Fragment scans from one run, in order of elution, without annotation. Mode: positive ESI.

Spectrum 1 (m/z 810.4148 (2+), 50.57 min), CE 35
308.1633 3
456.2120 2
666.0864 14
667.1300 3
680.0302 51
681.0198 13
722.3976 7
723.1379 9
727.6949 5
728.7332 2
736.5624 100
737.5238 22
788.1113 18
789.0822 3
792.7825 4
793.5463 5
801.8997 15
994.4002 4
995.4321 2
1065.4971 9
1066.5310 4
1164.4246 18
1165.4607 12
1166.5446 4
1221.5295 7
1222.5338 5
1223.4070 2

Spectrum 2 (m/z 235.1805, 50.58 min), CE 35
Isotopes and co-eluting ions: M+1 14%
86.0831 100
87.0701 49
151.1629 2
166.0624 19

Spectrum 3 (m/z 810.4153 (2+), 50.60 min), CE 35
308.1834 3
456.3082 2
666.1438 14
667.0229 2
680.0746 51
680.9084 7
681.5483 4
722.6357 13
723.5479 4
727.6133 3
736.6013 100
737.5782 16
787.7698 9
788.5217 10
792.9020 3
793.5501 3
794.2027 3
801.4346 3
802.0773 11
994.3804 3
995.4376 2
1065.4508 8
1066.4854 4
1164.4746 19
1165.4808 14
1166.5654 5
1221.5321 8
1222.5691 5

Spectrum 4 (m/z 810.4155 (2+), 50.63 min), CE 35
308.2529 5
666.0602 19
667.0184 5
680.0878 80
681.0673 19
722.6147 23
723.5526 5
727.7596 7
728.4556 4
736.3828 100
737.0723 85
737.9943 6
787.8842 17
788.6492 13
793.5868 13
794.6390 5
801.7819 22
802.5867 5
994.4333 6
995.4534 4
1065.4414 14
1066.4882 6
1164.4448 34
1165.4963 20
1166.5514 7
1221.5845 13
1222.5748 7
1223.4558 4

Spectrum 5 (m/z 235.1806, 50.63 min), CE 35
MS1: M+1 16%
86.1098 100
87.0935 50
151.1078 2
166.1689 19

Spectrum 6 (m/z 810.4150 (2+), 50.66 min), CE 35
308.2114 4
456.2025 3
555.3216 3
665.9086 14
666.6013 10
671.6848 4
680.1033 84
681.0770 15
722.3342 13
723.1331 15
728.0289 5
736.3524 100
737.1201 99
738.0639 6
787.8959 18
788.5405 17
792.9263 4
793.6393 9
801.9099 27
994.4030 7
995.5345 3
1065.4471 12
1066.4941 9
1164.4805 29
1165.5527 18
1166.5078 6
1221.4888 12
1222.5654 11

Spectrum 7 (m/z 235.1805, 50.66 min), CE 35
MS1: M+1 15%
86.0732 100
87.0706 53
151.0701 3
166.1267 21

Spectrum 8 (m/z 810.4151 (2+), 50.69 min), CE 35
308.2546 4
456.1884 4
666.1559 19
666.9969 6
671.6596 4
680.0705 89
681.0755 21
722.3509 12
723.1572 14
727.9031 9
736.3614 100
737.0671 99
738.0296 8
787.8832 16
788.5275 17
793.5950 8
801.3995 6
802.0732 21
994.4724 7
1065.3834 15
1066.4670 11
1067.5232 4
1164.5648 33
1165.5232 20
1166.4497 6
1221.4662 14
1222.4900 9
1223.5498 5

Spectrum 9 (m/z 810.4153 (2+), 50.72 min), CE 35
308.1536 5
456.2911 5
555.2532 3
666.0653 25
667.0002 6
680.0599 93
681.0386 20
722.6532 21
723.6979 7
727.7082 7
728.5043 4
736.3690 100
737.0641 100
738.0703 8
788.1313 28
789.0581 8
793.2849 10
794.0703 5
801.7557 28
802.4775 5
994.4705 6
1065.4080 17
1066.4475 8
1164.5187 29
1165.5039 21
1166.5178 7
1221.4740 15
1222.4786 9

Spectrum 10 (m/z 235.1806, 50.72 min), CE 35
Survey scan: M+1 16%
86.0618 100
87.0681 53
151.0995 3
166.0465 24

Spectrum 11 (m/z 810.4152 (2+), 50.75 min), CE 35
308.1712 2
456.2476 2
666.0621 12
667.0496 3
680.0627 47
681.0318 13
722.3922 7
723.0685 7
727.6729 3
736.5765 100
737.5537 20
788.0748 14
789.0678 3
792.8122 2
793.5703 7
801.7679 14
802.5201 3
994.4641 5
995.4483 2
1065.4397 7
1066.5115 6
1164.4432 19
1165.4789 12
1166.5603 4
1221.5100 8
1222.5969 5

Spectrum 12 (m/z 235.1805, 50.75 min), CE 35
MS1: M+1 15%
86.0581 100
87.0461 54
151.0488 3
166.0834 25

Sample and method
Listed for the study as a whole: Jatropha curcas, blank sample
MS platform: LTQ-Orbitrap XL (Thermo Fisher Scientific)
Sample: dev stage: stage 1 (female flower-buds); isolate: KDRI2022_SE15_JC0001; organism: Jatropha curcas; tissue: fruit
Data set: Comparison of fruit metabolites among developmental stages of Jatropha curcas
